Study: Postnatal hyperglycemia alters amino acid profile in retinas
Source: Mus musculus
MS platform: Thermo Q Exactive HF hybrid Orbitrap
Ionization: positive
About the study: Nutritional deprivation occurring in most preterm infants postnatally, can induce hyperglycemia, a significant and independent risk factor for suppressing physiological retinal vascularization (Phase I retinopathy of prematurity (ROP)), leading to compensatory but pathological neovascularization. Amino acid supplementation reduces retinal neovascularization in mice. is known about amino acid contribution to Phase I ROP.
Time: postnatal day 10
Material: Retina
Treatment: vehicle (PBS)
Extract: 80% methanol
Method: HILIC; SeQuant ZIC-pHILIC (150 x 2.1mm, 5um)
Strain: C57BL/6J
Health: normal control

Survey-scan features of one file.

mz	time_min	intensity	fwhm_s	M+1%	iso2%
152.0876	8.03	4.5e4	10	-	-
876.1162	8.03	4.0e4	17	-	-
143.0814	8.03	4.0e4	17	-	-
74.0241	8.03	3.7e4	14	-	-
240.0957	8.03	3.6e4	24	-	-
410.1899	8.06	4.6e5	14	14	-
361.1455	8.06	1.1e5	18	-	-
354.1476	8.06	9.5e4	15	-	-
108.0480	8.06	6.3e4	8	-	-
160.0755	8.06	6.0e4	18	-	-
174.1122	8.06	5.8e4	22	-	-
291.1003	8.06	5.5e4	14	-	-
701.2033	8.06	5.2e4	15	-	-
228.0351	8.06	4.4e4	18	-	-
420.0932	8.06	4.4e4	11	-	-
303.2160	8.06	3.7e4	28	-	-
180.0765	8.08	3.3e5	15	-	-
156.0365	8.08	2.1e5	13	-	-
134.0712	8.08	9.5e4	9	-	-
140.0441	8.08	7.0e4	12	-	-
115.0544	8.08	5.4e4	7	-	-
138.5976	8.08	5.4e4	12	-	-
157.0644	8.08	4.7e4	11	-	-
91.0403	8.08	4.0e4	18	-	-
95.0609	8.11	3.6e5	20	-	-
151.0552	8.11	2.3e5	17	-	-
218.1133	8.11	1.4e5	14	-	-
150.1584	8.11	1.1e5	5	-	-
155.0749	8.11	1.1e5	15	-	-
157.0712	8.11	1.0e5	17	-	-
191.0843	8.11	6.1e4	17	-	-
283.0739	8.11	6.1e4	18	-	-
157.0782	8.11	5.9e4	19	-	-
243.0526	8.13	4.3e5	18	13	-
228.0819	8.13	4.1e5	17	-	-
206.0943	8.13	3.4e5	18	-	-
170.0597	8.13	2.0e5	20	17	-
87.0269	8.13	1.8e5	17	-	-
170.9695	8.13	1.7e5	12	-	-
133.0588	8.13	1.2e5	12	-	-
250.0504	8.13	1.1e5	28	-	-
106.0490	8.13	9.9e4	15	-	-
107.0658	8.13	9.8e4	14	-	-
176.1279	8.13	9.2e4	12	-	-
142.0649	8.13	7.8e4	17	-	-
453.1503	8.13	7.5e4	15	-	-
432.1720	8.13	7.3e4	17	-	-
283.1258	8.13	6.5e4	15	-	-
206.1530	8.13	6.3e4	19	-	-
246.1231	8.13	5.5e4	12	-	-
253.0061	8.13	5.1e4	12	-	-
91.0547	8.13	4.8e4	18	-	-
173.0441	8.13	4.2e4	11	-	-
261.1439	8.15	4.0e5	16	15	-
295.1283	8.15	3.9e5	15	13	-
416.1844	8.15	2.5e5	18	-	-
191.0545	8.15	1.7e5	15	-	-
190.0770	8.15	1.2e5	18	-	-
161.0917	8.15	1.2e5	18	-	-
200.1753	8.15	7.3e4	12	-	-
317.1102	8.15	7.1e4	16	-	-
172.0399	8.15	6.9e4	18	-	-
190.0744	8.15	6.9e4	21	-	-
341.1352	8.15	6.2e4	18	-	-
97.0401	8.15	6.1e4	12	-	-
158.0763	8.15	5.9e4	15	-	-
214.1262	8.15	5.3e4	63	-	-
679.2217	8.15	4.2e4	8	-	-
246.1332	8.15	3.8e4	15	-	-
188.1178	8.17	1.9e5	19	-	-
156.0373	8.17	1.4e5	8	-	-
143.0727	8.17	1.2e5	17	-	-
193.0945	8.17	7.1e4	28	-	-
143.0339	8.17	5.1e4	9	-	-
180.1592	8.17	5.0e4	8	-	-
128.0707	8.17	4.5e4	14	-	-
322.1863	8.17	4.0e4	21	-	-
329.0047	8.17	3.6e4	58	-	-
205.0443	8.19	4.4e5	5	-	-
228.0974	8.19	2.0e5	13	-	-
117.0575	8.19	5.0e4	18	-	-
115.0545	8.19	3.6e4	7	-	-
160.1079	8.22	1.1e5	16	-	-
160.0603	8.22	7.8e4	12	-	-
187.0362	8.22	4.6e4	12	-	-
448.1823	8.24	2.6e5	12	25	-
275.1596	8.24	1.1e5	19	-	-
512.1736	8.24	7.4e4	17	-	-
212.1513	8.24	7.0e4	22	-	-
138.0840	8.24	5.4e4	22	-	-
236.0724	8.24	5.4e4	45	-	-
128.0708	8.24	4.6e4	29	-	-
248.0947	8.24	4.2e4	12	-	-
460.1487	8.24	4.0e4	21	-	-
470.1644	8.26	1.3e5	12	-	-
534.1553	8.26	1.2e5	19	-	-
120.0657	8.26	8.8e4	14	-	-
235.9125	8.26	5.1e4	27	-	-
233.9142	8.26	4.6e4	37	-	-
477.1624	8.28	2.9e5	20	17	-
227.1134	8.28	2.2e5	18	-	-
100.0511	8.28	1.1e5	14	-	-
492.1461	8.28	9.6e4	12	24	-
110.0716	8.28	4.3e4	64	-	-
216.0296	8.28	4.3e4	16	-	-
456.1838	8.28	3.7e4	16	-	-
166.0861	8.30	4.4e5	18	-	-
282.0481	8.30	3.5e5	19	10	6
174.1486	8.30	3.1e5	24	-	-
111.0557	8.30	1.5e5	15	-	-
401.0940	8.30	9.0e4	13	17	-
76.0400	8.30	4.0e4	47	-	-
112.0291	8.33	2.2e5	8	-	-
173.0419	8.33	1.1e5	18	-	-
191.1023	8.33	6.3e4	30	-	-
267.0713	8.33	5.2e4	19	-	-
265.9948	8.33	5.0e4	10	-	-
153.0769	8.33	4.4e4	17	-	-
120.1021	8.35	3.0e5	15	-	-
112.0720	8.35	2.3e5	10	-	-
288.0562	8.35	2.2e5	17	-	-
244.1605	8.35	2.2e5	11	-	-
244.0228	8.35	2.1e5	8	10	-
455.1803	8.35	1.9e5	22	-	-
199.0632	8.35	1.2e5	16	-	-
486.9814	8.35	5.6e4	8	-	-
114.0551	8.35	5.3e4	20	-	-
95.0245	8.35	5.1e4	19	-	-
99.0558	8.35	4.8e4	68	-	-
246.1573	8.35	4.2e4	18	-	-
307.1006	8.35	3.8e4	11	-	-
175.0225	8.38	1.9e5	19	-	-
348.0659	8.38	1.1e5	16	-	-
179.0483	8.38	4.0e4	22	-	-
418.1077	8.40	1.1e5	14	14	-
138.0846	8.40	4.2e4	14	-	-
194.0479	8.42	4.6e5	27	-	-
245.0898	8.42	2.4e5	18	-	-
113.0479	8.42	1.9e5	18	-	-
192.0499	8.42	1.0e5	37	-	-
212.0403	8.42	5.0e4	10	-	-
591.1522	8.42	4.7e4	14	-	-
367.1430	8.42	4.3e4	16	-	-
265.9977	8.42	3.9e4	7	-	-
197.0043	8.44	2.9e5	13	-	-
631.1232	8.44	1.9e5	11	25	-
238.0309	8.44	6.5e4	15	-	-
440.0897	8.44	4.2e4	11	-	-
218.9860	8.44	4.0e4	16	-	-
136.0427	8.46	4.2e5	13	-	-
114.0917	8.46	2.3e5	57	-	-
304.1749	8.46	6.9e4	19	-	-
94.0405	8.46	6.8e4	18	-	-
146.1650	8.46	4.5e4	72	-	-
510.1441	8.46	4.1e4	13	-	-
204.1340	8.49	3.5e5	18	8	-
127.1231	8.49	2.1e5	20	-	-
221.0917	8.49	5.6e4	23	-	-
205.1179	8.49	4.5e4	16	-	-
180.0442	8.49	4.1e4	61	-	-
187.1534	8.49	3.7e4	15	-	-
267.0583	8.51	2.8e5	19	11	-
289.0401	8.51	4.3e4	13	-	-
144.1382	8.51	4.0e4	31	-	-
138.0491	8.54	5.6e4	15	-	-
149.0233	8.54	3.9e4	67	-	-
249.1077	8.54	3.7e4	14	-	-
217.0679	8.56	2.0e5	15	-	-
245.0764	8.56	1.4e5	16	16	-
304.1320	8.56	1.2e5	15	15	-
152.1583	8.56	1.0e5	6	-	-
134.0812	8.56	8.8e4	19	-	-
151.9539	8.56	7.3e4	23	-	-
442.1191	8.56	5.7e4	29	-	-
194.1020	8.56	5.4e4	25	-	-
326.0718	8.56	4.9e4	10	-	-
396.1387	8.56	4.1e4	11	-	-
240.1420	8.56	3.9e4	52	-	-
197.0587	8.56	3.8e4	26	-	-
356.1460	8.58	1.2e5	20	21	-
162.9841	8.58	4.3e4	71	-	-
212.1122	8.58	4.1e4	18	-	-
213.0942	8.58	4.0e4	24	-	-
209.0553	8.58	3.6e4	14	-	-
216.0975	8.60	1.5e5	16	-	-
174.0794	8.60	1.2e5	23	-	-
186.0758	8.60	6.6e4	45	-	-
215.0648	8.62	4.7e5	23	8	-
135.0302	8.62	3.8e5	10	-	-
257.1239	8.62	2.0e5	20	10	-
175.0355	8.62	1.6e5	23	-	-
158.0446	8.62	1.5e5	13	-	-
238.0739	8.62	1.5e5	14	-	-
786.1646	8.62	9.5e4	16	26	-
193.0830	8.62	8.2e4	16	-	-
197.0530	8.62	5.5e4	12	-	-
122.0715	8.62	4.9e4	15	-	-
378.1325	8.62	4.9e4	13	-	-
368.1172	8.62	4.8e4	11	-	-
166.0972	8.62	4.2e4	27	-	-
